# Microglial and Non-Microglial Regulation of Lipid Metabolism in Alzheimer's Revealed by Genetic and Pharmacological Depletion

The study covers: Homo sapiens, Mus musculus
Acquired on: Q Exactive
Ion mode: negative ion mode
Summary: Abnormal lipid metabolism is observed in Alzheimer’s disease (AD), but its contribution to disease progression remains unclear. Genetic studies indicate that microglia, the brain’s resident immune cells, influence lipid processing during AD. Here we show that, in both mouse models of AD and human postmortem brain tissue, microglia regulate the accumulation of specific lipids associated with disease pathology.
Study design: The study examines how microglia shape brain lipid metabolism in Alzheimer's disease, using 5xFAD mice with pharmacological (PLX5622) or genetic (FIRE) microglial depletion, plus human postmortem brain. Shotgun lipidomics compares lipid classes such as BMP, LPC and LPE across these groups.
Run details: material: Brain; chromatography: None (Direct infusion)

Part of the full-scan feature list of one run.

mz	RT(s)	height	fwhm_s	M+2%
802.938	194	1.4e5	13	-
620.958	194	1.2e5	13	-
784.948	194	1.1e5	15	-
723.049	194	7.8e4	8	-
770.948	194	7.2e4	13	-
620.942	194	2.3e5	13	-
836.940	194	1.1e5	14	-
868.927	194	6.5e4	12	-
855.933	195	1.8e5	13	-
798.555	195	1.5e5	5	-
520.949	195	1.1e5	13	-
887.922	195	9.8e4	14	-
602.968	195	9.7e4	17	-
552.971	195	9.2e4	13	-
606.885	195	8.0e4	12	-
625.940	195	8.0e4	43	-
738.957	195	7.7e4	14	-
650.969	195	7.3e4	14	-
536.960	195	1.7e5	13	-
684.954	195	9.2e4	18	-
600.972	195	8.1e4	15	-
702.961	195	7.3e4	12	-
500.959	196	2.4e5	13	-
636.953	196	1.7e5	13	-
568.966	196	1.3e5	14	-
771.935	196	7.0e4	16	-
938.928	196	6.4e4	12	-
504.954	196	2.7e5	14	-
686.950	196	2.2e5	14	-
736.947	196	1.7e5	13	-
552.955	196	1.1e5	13	-
805.937	196	8.3e4	13	-
880.609	196	7.4e4	16	-
555.954	196	7.1e4	13	-
705.944	197	6.9e4	14	-
776.433	200	6.3e4	20	-
621.285	201	6.0e4	25	-
643.444	201	8.8e4	8	-
748.521	204	1.9e5	7	-
776.545	204	7.0e4	9	-
798.555	205	1.6e5	14	-
767.934	206	6.2e4	7	-
748.522	206	1.5e5	9	-
780.564	207	7.2e4	24	-
708.934	207	6.9e4	10	-
798.555	214	1.5e5	6	-
826.430	215	6.7e4	3	-
798.554	217	1.5e5	5	-
660.444	217	6.0e4	9	-
507.218	219	6.0e4	33	-
787.525	220	1.4e5	32	-
848.650	220	6.9e4	35	-
748.521	220	1.4e5	9	-
593.447	225	6.7e4	7	-
584.948	226	7.1e4	7	-
780.512	227	1.1e5	4	-
558.952	228	6.4e4	15	-
805.937	229	6.4e4	23	-
780.514	232	1.4e5	9	-
